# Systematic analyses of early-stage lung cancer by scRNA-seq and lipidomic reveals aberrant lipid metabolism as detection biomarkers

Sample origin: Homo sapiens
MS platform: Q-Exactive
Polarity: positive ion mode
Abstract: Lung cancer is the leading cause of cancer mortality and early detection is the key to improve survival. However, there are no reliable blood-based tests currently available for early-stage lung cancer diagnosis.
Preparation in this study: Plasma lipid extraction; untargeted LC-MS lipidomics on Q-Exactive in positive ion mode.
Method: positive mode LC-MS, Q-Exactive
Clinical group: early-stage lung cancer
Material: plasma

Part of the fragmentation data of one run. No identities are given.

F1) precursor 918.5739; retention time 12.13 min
m/z 86.0973: 21 / 125.0004: 11 / 184.0739: 100 / 185.0775: 3 / 918.5773: 14.

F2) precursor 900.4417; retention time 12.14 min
m/z 86.0973: 18 / 125.0003: 10 / 184.0739: 100 / 185.0774: 4 / 900.4407: 7.

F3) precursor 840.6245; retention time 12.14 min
m/z 60.0817: 3 / 86.0973: 16 / 125.0004: 8 / 184.0739: 100 / 185.0776: 4 / 782.5707: 14 / 783.5756: 4.

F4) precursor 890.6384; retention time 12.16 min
m/z 86.0972: 19 / 125.0003: 10 / 184.0739: 100 / 185.0774: 3 / 832.5880: 15 / 833.5920: 6.

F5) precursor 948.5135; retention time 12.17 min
m/z 86.0972: 20 / 91.9320: 3 / 125.0003: 12 / 184.0739: 100 / 185.0775: 6.

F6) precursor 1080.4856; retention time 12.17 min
m/z 86.0973: 23 / 91.9305: 7 / 98.9850: 3 / 125.0003: 18 / 184.0739: 100 / 185.0776: 5 / 1080.5011: 24.

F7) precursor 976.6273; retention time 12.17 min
m/z 86.0973: 21 / 88.1127: 3 / 125.0004: 11 / 184.0739: 100 / 185.0770: 4 / 918.5772: 19 / 919.5858: 6.

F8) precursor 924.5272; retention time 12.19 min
m/z 86.0972: 19 / 91.9299: 3 / 125.0003: 12 / 184.0739: 100 / 185.0774: 9 / 924.5266: 7.

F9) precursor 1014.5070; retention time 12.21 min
m/z 71.0736: 2 / 86.0972: 23 / 91.9302: 3 / 98.9848: 3 / 125.0003: 15 / 184.0739: 100 / 185.0776: 5 / 978.5329: 3 / 1014.5180: 13.

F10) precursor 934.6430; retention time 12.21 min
m/z 86.0973: 18 / 125.0003: 11 / 184.0739: 100 / 185.0772: 4 / 876.5898: 9 / 877.5910: 4.

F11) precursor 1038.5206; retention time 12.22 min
m/z 86.0973: 6 / 125.0000: 3 / 184.0740: 24 / 188.0838: 5 / 203.1071: 21 / 259.1699: 100 / 260.1732: 23.

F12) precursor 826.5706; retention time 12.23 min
m/z 60.0817: 3 / 86.0972: 17 / 125.0003: 10 / 184.0739: 100 / 185.0775: 3 / 826.5742: 11.

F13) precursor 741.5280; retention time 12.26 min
m/z 86.0973: 25 / 91.9330: 4 / 104.1078: 5 / 125.0003: 11 / 162.9563: 5 / 184.0739: 100 / 185.0773: 4 / 682.4609: 7 / 723.5177: 5 / 741.5338: 15.

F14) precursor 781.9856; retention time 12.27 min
m/z 60.0817: 3 / 86.0972: 19 / 125.0003: 11 / 184.0739: 100.

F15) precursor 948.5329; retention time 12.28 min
m/z 86.0973: 18 / 125.0003: 11 / 184.0739: 100 / 185.0774: 4 / 948.5382: 9.

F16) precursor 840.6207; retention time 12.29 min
m/z 60.0817: 4 / 86.0972: 19 / 125.0003: 10 / 184.0739: 100 / 185.0773: 3 / 782.5707: 13 / 783.5747: 5.

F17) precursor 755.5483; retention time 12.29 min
m/z 60.0818: 3 / 86.0973: 20 / 104.1077: 4 / 125.0004: 10 / 146.9823: 2 / 184.0739: 100 / 185.0775: 2 / 737.5377: 8 / 738.5406: 2 / 755.5464: 3.

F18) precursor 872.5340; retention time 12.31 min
m/z 86.0972: 24 / 125.0003: 14 / 146.9825: 9 / 184.0738: 100 / 185.0775: 6 / 621.4831: 5 / 804.5557: 8 / 872.5253: 8.

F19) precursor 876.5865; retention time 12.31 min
m/z 86.0972: 20 / 104.1078: 2 / 125.0003: 11 / 184.0739: 100 / 185.0773: 3 / 876.5865: 8.

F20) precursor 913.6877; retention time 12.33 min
m/z 86.0972: 20 / 125.0002: 11 / 184.0739: 100 / 185.0774: 4 / 590.4955: 4 / 782.5701: 17 / 783.5730: 5.

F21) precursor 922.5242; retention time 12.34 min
m/z 86.0972: 19 / 125.0003: 11 / 184.0738: 100 / 185.0775: 4 / 922.5278: 14.

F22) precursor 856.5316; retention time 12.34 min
m/z 60.0817: 4 / 86.0972: 18 / 125.0003: 11 / 184.0738: 100 / 185.0774: 5 / 784.5864: 5.

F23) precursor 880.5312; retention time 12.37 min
m/z 86.0972: 21 / 91.9306: 2 / 125.0004: 10 / 146.9822: 3 / 184.0739: 100 / 185.0774: 8 / 603.5345: 3 / 808.5873: 3 / 880.5297: 4.

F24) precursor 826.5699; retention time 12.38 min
m/z 60.0817: 3 / 86.0972: 17 / 125.0003: 10 / 184.0738: 100 / 185.0774: 3 / 826.5740: 8.

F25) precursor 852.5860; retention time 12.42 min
m/z 60.0817: 3 / 86.0972: 16 / 125.0002: 9 / 184.0738: 100 / 185.0772: 3 / 852.5896: 10.

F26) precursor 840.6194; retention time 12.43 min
m/z 60.0818: 3 / 86.0972: 16 / 125.0002: 8 / 184.0738: 100 / 185.0775: 3 / 782.5715: 15 / 783.5756: 4.

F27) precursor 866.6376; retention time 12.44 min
m/z 60.0817: 3 / 86.0973: 17 / 125.0003: 9 / 184.0739: 100 / 185.0771: 4 / 808.5864: 11 / 809.5894: 4.

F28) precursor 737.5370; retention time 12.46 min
m/z 60.0818: 3 / 86.0973: 17 / 104.1078: 4 / 125.0004: 10 / 184.0739: 100 / 185.0776: 3 / 280.2640: 3 / 554.4713: 13 / 555.4756: 3 / 737.5377: 6.

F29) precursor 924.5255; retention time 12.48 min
m/z 86.0972: 19 / 125.0003: 12 / 184.0738: 100 / 185.0773: 6 / 924.5253: 13.

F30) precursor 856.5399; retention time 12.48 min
m/z 60.0817: 3 / 86.0972: 18 / 125.0002: 10 / 184.0738: 100 / 185.0773: 4 / 784.5859: 7 / 785.5883: 3 / 820.5630: 3 / 856.5406: 4.
